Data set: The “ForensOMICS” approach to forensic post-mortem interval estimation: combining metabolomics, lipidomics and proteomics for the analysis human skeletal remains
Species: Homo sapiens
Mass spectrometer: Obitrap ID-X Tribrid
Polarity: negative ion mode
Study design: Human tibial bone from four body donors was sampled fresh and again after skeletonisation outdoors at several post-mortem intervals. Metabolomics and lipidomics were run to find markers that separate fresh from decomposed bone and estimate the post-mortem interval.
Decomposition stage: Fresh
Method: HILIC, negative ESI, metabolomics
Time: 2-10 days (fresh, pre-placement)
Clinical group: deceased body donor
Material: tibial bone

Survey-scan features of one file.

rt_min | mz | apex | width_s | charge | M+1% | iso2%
0.51 | 368.888 | 3.0e4 | 88 | - | - | -
0.88 | 436.875 | 3.1e4 | 46 | - | - | -
1.07 | 488.321 | 3.2e4 | 14 | - | - | -
1.33 | 726.384 | 4.3e4 | 3 | - | - | -
1.42 | 354.029 | 2.9e4 | 9 | - | - | -
1.43 | 397.087 | 3.7e4 | 9 | - | - | -
1.44 | 422.300 | 4.2e4 | 6 | - | - | -
1.44 | 494.358 | 3.3e4 | 14 | - | - | -
1.45 | 406.269 | 5.4e4 | 10 | - | - | -
1.45 | 763.573 | 4.3e4 | 8 | - | - | -
1.45 | 805.620 | 4.1e4 | 7 | 1 | 69 | -
1.45 | 618.351 | 3.8e4 | 7 | 1 | 32 | -
1.45 | 469.127 | 3.6e4 | 11 | 1 | 45 | -
1.45 | 731.438 | 3.3e4 | 7 | - | - | -
1.46 | 377.243 | 4.8e4 | 10 | - | - | -
1.46 | 600.373 | 4.4e4 | 9 | 1 | 40 | -
1.46 | 377.248 | 3.9e4 | 8 | - | - | -
1.47 | 536.197 | 3.3e4 | 9 | - | - | -
1.48 | 545.313 | 9.9e4 | 7 | 1 | 34 | -
1.48 | 511.174 | 7.9e4 | 9 | - | - | -
1.48 | 421.278 | 5.3e4 | 10 | - | - | -
1.48 | 404.289 | 4.9e4 | 8 | - | - | -
1.48 | 730.436 | 4.7e4 | 9 | - | - | -
1.48 | 422.111 | 3.9e4 | 8 | - | - | -
1.48 | 375.256 | 3.5e4 | 7 | - | - | -
1.49 | 691.534 | 1.4e5 | 7 | 1 | 48 | -
1.49 | 493.358 | 1.1e5 | 10 | - | - | -
1.49 | 569.334 | 9.8e4 | 7 | 1 | 42 | -
1.49 | 405.302 | 8.6e4 | 8 | 1 | 30 | -
1.49 | 377.300 | 6.0e4 | 7 | - | - | -
1.49 | 527.288 | 5.9e4 | 7 | 1 | 38 | -
1.49 | 641.374 | 4.2e4 | 10 | - | - | -
1.49 | 625.448 | 4.1e4 | 7 | - | - | -
1.49 | 377.294 | 3.1e4 | 5 | - | - | -
1.51 | 361.124 | 6.4e4 | 7 | 1 | 16 | -
1.52 | 466.300 | 1.3e5 | 7 | 1 | 26 | -
1.52 | 561.301 | 1.2e5 | 6 | 1 | 37 | -
1.52 | 438.287 | 1.1e5 | 7 | - | - | -
1.52 | 675.387 | 1.1e5 | 7 | 1 | 55 | 22
1.52 | 633.340 | 1.1e5 | 5 | 1 | 41 | 18
1.52 | 648.368 | 5.6e4 | 19 | - | - | -
1.52 | 411.268 | 5.0e4 | 9 | - | - | -
1.52 | 528.164 | 4.3e4 | 7 | - | - | -
1.52 | 708.524 | 3.9e4 | 6 | 1 | 63 | -
1.52 | 438.269 | 3.6e4 | 4 | - | - | -
1.53 | 473.290 | 3.9e4 | 5 | - | - | -
1.53 | 432.992 | 3.1e4 | 5 | - | - | -
1.54 | 518.300 | 8.9e4 | 7 | - | - | -
1.54 | 586.325 | 5.2e4 | 7 | 1 | 29 | -
1.54 | 601.321 | 3.4e4 | 5 | 1 | 52 | -
1.54 | 640.329 | 3.0e4 | 6 | - | - | -
1.55 | 473.253 | 1.4e5 | 5 | 1 | 30 | -
1.55 | 370.074 | 7.1e4 | 7 | - | - | -
1.55 | 828.390 | 6.8e4 | 4 | - | - | -
1.55 | 926.444 | 6.8e4 | 9 | - | - | -
1.55 | 407.167 | 5.3e4 | 5 | - | - | -
1.55 | 548.234 | 4.9e4 | 5 | - | - | -
1.55 | 489.265 | 4.5e4 | 6 | - | - | -
1.55 | 1012.475 | 4.2e4 | 6 | - | - | -
1.55 | 1166.547 | 4.0e4 | 5 | - | - | -
1.55 | 1079.506 | 3.2e4 | 6 | - | - | -
1.56 | 355.111 | 1.2e5 | 4 | - | - | -
1.56 | 364.966 | 8.1e4 | 5 | - | - | -
1.56 | 487.305 | 5.5e4 | 7 | - | - | -
1.56 | 491.212 | 4.3e4 | 4 | - | - | -
1.56 | 393.017 | 3.4e4 | 6 | - | - | -
1.56 | 396.268 | 3.0e4 | 4 | - | - | -
1.57 | 726.384 | 1.5e5 | 8 | 1 | 69 | -
1.57 | 386.968 | 1.3e5 | 5 | - | - | -
1.57 | 944.517 | 4.7e4 | 6 | - | - | -
1.57 | 595.276 | 3.8e4 | 7 | - | - | -
1.57 | 668.361 | 3.5e4 | 5 | - | - | -
1.58 | 925.442 | 1.1e5 | 5 | - | - | -
1.58 | 447.256 | 8.5e4 | 7 | - | - | -
1.58 | 637.325 | 7.8e4 | 11 | - | - | -
1.58 | 585.326 | 6.9e4 | 4 | - | - | -
1.58 | 771.366 | 5.8e4 | 7 | - | - | -
1.58 | 360.237 | 5.7e4 | 5 | - | - | -
1.58 | 1061.489 | 3.4e4 | 4 | - | - | -
1.58 | 948.439 | 3.3e4 | 4 | - | - | -
1.58 | 537.114 | 3.2e4 | 4 | - | - | -
1.58 | 831.561 | 3.2e4 | 5 | - | - | -
1.58 | 397.171 | 3.0e4 | 3 | - | - | -
1.58 | 907.425 | 3.0e4 | 2 | - | - | -
1.59 | 684.337 | 1.2e5 | 8 | 1 | 54 | 35
1.59 | 490.287 | 9.6e4 | 7 | - | - | -
1.59 | 969.441 | 4.7e4 | 4 | - | - | -
1.59 | 483.326 | 4.6e4 | 5 | - | - | -
1.59 | 534.282 | 4.1e4 | 4 | - | - | -
1.59 | 759.521 | 3.4e4 | 6 | - | - | -
1.59 | 1077.499 | 3.4e4 | 6 | - | - | -
1.60 | 595.249 | 6.5e4 | 4 | - | - | -
1.60 | 941.441 | 5.3e4 | 6 | - | - | -
1.60 | 831.399 | 5.2e4 | 3 | - | - | -
1.60 | 579.161 | 5.2e4 | 8 | - | - | -
1.60 | 1069.493 | 4.4e4 | 9 | - | - | -
1.60 | 370.993 | 4.2e4 | 7 | - | - | -
1.60 | 864.418 | 3.4e4 | 5 | - | - | -
1.60 | 711.217 | 3.4e4 | 2 | - | - | -
1.60 | 556.251 | 3.2e4 | 3 | - | - | -
1.61 | 612.298 | 1.4e5 | 11 | 1 | 39 | -
1.61 | 814.373 | 7.9e4 | 4 | - | - | -
1.61 | 549.165 | 6.8e4 | 8 | - | - | -
1.61 | 610.246 | 5.9e4 | 3 | - | - | -
1.61 | 493.336 | 4.0e4 | 2 | - | - | -
1.61 | 754.371 | 3.8e4 | 4 | - | - | -
1.62 | 645.245 | 1.5e5 | 4 | 1 | 25 | -
1.62 | 535.384 | 8.4e4 | 5 | 1 | 38 | -
1.62 | 583.228 | 8.1e4 | 5 | - | - | -
1.62 | 498.022 | 5.8e4 | 4 | - | - | -
1.62 | 891.416 | 4.6e4 | 6 | - | - | -
1.63 | 667.306 | 1.0e5 | 5 | - | - | -
1.63 | 521.386 | 7.5e4 | 2 | - | - | -
1.63 | 465.323 | 7.1e4 | 2 | - | - | -
1.63 | 388.160 | 6.8e4 | 6 | - | - | -
1.63 | 420.989 | 6.5e4 | 6 | - | - | -
1.63 | 572.265 | 6.0e4 | 8 | - | - | -
1.63 | 511.174 | 5.3e4 | 6 | - | - | -
1.63 | 463.344 | 4.8e4 | 2 | - | - | -
1.63 | 665.289 | 4.5e4 | 6 | - | - | -
1.63 | 823.395 | 4.0e4 | 5 | - | - | -
1.63 | 851.425 | 4.0e4 | 5 | - | - | -
1.63 | 499.231 | 3.9e4 | 3 | - | - | -
1.63 | 583.344 | 3.8e4 | 4 | - | - | -
1.63 | 752.355 | 3.2e4 | 2 | - | - | -
1.64 | 553.223 | 9.5e4 | 4 | - | - | -
1.64 | 570.288 | 9.2e4 | 4 | - | - | -
1.64 | 441.158 | 7.9e4 | 5 | - | - | -
1.64 | 501.360 | 7.7e4 | 4 | - | - | -
1.64 | 477.360 | 7.6e4 | 4 | - | - | -
1.64 | 809.327 | 7.2e4 | 2 | - | - | -
1.64 | 581.216 | 6.9e4 | 2 | - | - | -
1.64 | 481.203 | 6.9e4 | 8 | - | - | -
1.64 | 519.370 | 6.7e4 | 4 | - | - | -
1.64 | 416.282 | 6.5e4 | 4 | - | - | -
1.64 | 456.170 | 6.2e4 | 3 | - | - | -
1.64 | 472.202 | 6.1e4 | 4 | - | - | -
1.64 | 651.309 | 5.4e4 | 3 | - | - | -
1.64 | 756.317 | 4.8e4 | 7 | - | - | -
1.64 | 736.363 | 4.8e4 | 5 | - | - | -
1.64 | 655.306 | 4.4e4 | 6 | - | - | -
1.64 | 457.204 | 4.0e4 | 3 | - | - | -
1.65 | 375.216 | 1.5e5 | 4 | - | - | -
1.65 | 499.250 | 1.3e5 | 4 | - | - | -
1.65 | 365.195 | 1.3e5 | 4 | - | - | -
1.65 | 539.245 | 1.2e5 | 6 | - | - | -
1.65 | 518.223 | 1.2e5 | 6 | 1 | 55 | -
1.65 | 383.205 | 1.1e5 | 4 | - | - | -
1.65 | 568.271 | 1.1e5 | 5 | - | - | -
1.65 | 485.235 | 1.1e5 | 7 | - | - | -
1.65 | 712.101 | 1.1e5 | 4 | - | - | -
1.65 | 662.105 | 1.1e5 | 4 | - | - | -
1.65 | 552.277 | 1.0e5 | 3 | - | - | -
1.65 | 527.245 | 1.0e5 | 6 | - | - | -
1.65 | 513.230 | 1.0e5 | 5 | - | - | -
1.65 | 373.200 | 9.8e4 | 5 | - | - | -
1.65 | 624.297 | 9.5e4 | 2 | 1 | 60 | -
1.65 | 554.292 | 9.4e4 | 7 | - | - | -
1.65 | 455.225 | 8.8e4 | 8 | - | - | -
1.65 | 524.247 | 8.8e4 | 4 | - | - | -
1.65 | 473.235 | 8.8e4 | 5 | - | - | -
1.65 | 538.261 | 8.4e4 | 4 | - | - | -
1.65 | 639.308 | 8.4e4 | 4 | - | - | -
1.65 | 610.281 | 8.3e4 | 4 | - | - | -
1.65 | 598.282 | 8.1e4 | 5 | - | - | -
1.65 | 600.297 | 8.1e4 | 6 | - | - | -
1.65 | 554.256 | 7.9e4 | 4 | - | - | -
1.65 | 695.334 | 7.9e4 | 7 | - | - | -
1.65 | 710.312 | 7.9e4 | 8 | - | - | -
1.65 | 523.249 | 7.8e4 | 7 | - | - | -
1.65 | 441.209 | 7.7e4 | 6 | - | - | -
1.65 | 439.194 | 7.5e4 | 5 | - | - | -
1.65 | 740.356 | 7.4e4 | 3 | - | - | -
1.65 | 387.112 | 7.2e4 | 5 | - | - | -
1.65 | 679.340 | 7.2e4 | 8 | - | - | -
1.65 | 428.176 | 7.1e4 | 4 | - | - | -
1.65 | 542.258 | 7.1e4 | 5 | - | - | -
1.65 | 557.255 | 7.0e4 | 7 | - | - | -
1.65 | 368.156 | 7.0e4 | 4 | - | - | -
1.65 | 511.214 | 6.7e4 | 4 | - | - | -
1.65 | 596.266 | 6.7e4 | 6 | - | - | -
1.65 | 641.327 | 6.7e4 | 5 | - | - | -
1.65 | 544.273 | 6.5e4 | 5 | - | - | -
1.65 | 566.257 | 6.3e4 | 6 | - | - | -
1.65 | 391.211 | 6.3e4 | 6 | - | - | -
1.65 | 556.273 | 6.3e4 | 8 | - | - | -
1.65 | 503.201 | 6.1e4 | 4 | - | - | -
1.65 | 499.213 | 6.0e4 | 4 | - | - | -
1.65 | 681.321 | 5.9e4 | 6 | - | - | -
1.65 | 564.276 | 5.8e4 | 8 | - | - | -
1.65 | 482.185 | 5.8e4 | 2 | - | - | -
1.65 | 640.291 | 5.7e4 | 6 | - | - | -
1.65 | 637.293 | 5.6e4 | 5 | - | - | -
1.65 | 356.192 | 5.4e4 | 7 | - | - | -
1.65 | 621.298 | 4.9e4 | 4 | - | - | -
1.65 | 405.174 | 4.8e4 | 7 | - | - | -
1.65 | 413.215 | 4.6e4 | 3 | - | - | -
1.65 | 389.165 | 4.6e4 | 5 | - | - | -
1.65 | 535.210 | 4.4e4 | 5 | - | - | -
1.65 | 786.379 | 4.4e4 | 4 | - | - | -
